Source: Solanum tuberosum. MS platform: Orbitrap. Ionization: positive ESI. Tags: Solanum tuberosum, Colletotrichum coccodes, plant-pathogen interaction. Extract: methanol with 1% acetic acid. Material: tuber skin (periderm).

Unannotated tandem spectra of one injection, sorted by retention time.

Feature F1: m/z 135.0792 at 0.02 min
Dominant (> 50 %): 135.0792 94.0531 93.0453
Minor (4–15 %): 84.0325 83.0247

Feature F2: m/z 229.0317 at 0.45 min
Dominant (> 50 %): 229.0315
Minor (4–15 %): 142.0863 70.0657
Trace (≤ 4 %): 157.0915 58.0354

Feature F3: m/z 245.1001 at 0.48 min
Dominant (> 50 %): 245.0998
Minor (4–15 %): 181.0975 172.1330 98.0606 84.0452 72.0817 57.0708
Trace (≤ 4 %): 197.1289 160.8824 73.0293 72.0204 71.0497

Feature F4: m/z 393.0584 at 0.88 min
Dominant (> 50 %): 393.0572 100.1127
Major (15–50 %): 178.0579 177.0552 163.0389 145.0286 101.1160
Minor (4–15 %): 309.1799 304.2286 252.7601 210.1101 150.0912 146.0311 137.1125 129.9241 91.9634 65.8852 55.8996

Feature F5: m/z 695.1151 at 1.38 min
Dominant (> 50 %): 222.1125
Major (15–50 %): 293.1859 165.0548 123.0443
Minor (4–15 %): 221.1286 112.1127
Trace (≤ 4 %): 100.0762

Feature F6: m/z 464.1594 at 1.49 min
Dominant (> 50 %): 163.0756 131.0495
Minor (4–15 %): 103.0548

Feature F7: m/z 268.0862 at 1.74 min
Dominant (> 50 %): 263.0806 245.0699
Major (15–50 %): 227.0593 189.0436
Minor (4–15 %): 201.0436 171.0332 56.9658
Trace (≤ 4 %): 268.0853 263.1089 209.0491

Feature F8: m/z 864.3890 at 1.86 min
Dominant (> 50 %): 864.3816
Major (15–50 %): 702.3354
Minor (4–15 %): 633.5117 240.0191 91.9693 90.9035 85.0468

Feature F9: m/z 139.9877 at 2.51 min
Dominant (> 50 %): 74.0972
Major (15–50 %): 116.9722
Minor (4–15 %): 114.0892 56.9658
Trace (≤ 4 %): 57.9357

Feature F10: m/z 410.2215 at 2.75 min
Dominant (> 50 %): 387.2057 369.1950 229.0750
Major (15–50 %): 351.1843 333.1742 247.0856
Minor (4–15 %): 410.2212 269.1056 217.0751
Trace (≤ 4 %): 258.0765 211.0639

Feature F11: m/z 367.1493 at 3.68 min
Dominant (> 50 %): 367.1493
Minor (4–15 %): 343.6684 138.8892

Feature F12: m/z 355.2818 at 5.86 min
Dominant (> 50 %): 355.2826
Major (15–50 %): 308.9009
Minor (4–15 %): 331.9165 218.8692 95.8837

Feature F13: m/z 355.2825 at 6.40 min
Dominant (> 50 %): 355.2827
Major (15–50 %): 308.9009
Minor (4–15 %): 331.9176 218.8684

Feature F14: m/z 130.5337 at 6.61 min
Dominant (> 50 %): 87.0048
Major (15–50 %): 113.9641 96.0100
Minor (4–15 %): 77.9994
Trace (≤ 4 %): 72.0817

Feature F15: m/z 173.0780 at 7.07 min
Dominant (> 50 %): 173.0785
Major (15–50 %): 132.0556
Minor (4–15 %): 150.0661 149.9399 146.0705 91.0295 86.0971 51.0112

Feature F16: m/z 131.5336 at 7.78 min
Dominant (> 50 %): 97.0100 88.0048
Major (15–50 %): 115.9643 91.0297
Minor (4–15 %): 121.9662 116.9723 106.0151 62.9299
Trace (≤ 4 %): 85.0766 78.9992

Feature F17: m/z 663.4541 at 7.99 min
Dominant (> 50 %): 663.4533 607.3916 495.2657 439.2027 383.1409 327.0779
Major (15–50 %): 551.3280 57.0708
Minor (4–15 %): 400.3679 251.0490
Trace (≤ 4 %): 353.7874 181.1097 149.9015 91.0542

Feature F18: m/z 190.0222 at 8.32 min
Dominant (> 50 %): 149.0817 67.0298
Major (15–50 %): 167.0062
Minor (4–15 %): 173.0815 148.9957 125.9799 123.9643 108.0560 85.0401
Trace (≤ 4 %): 122.0715 107.0608 80.0500
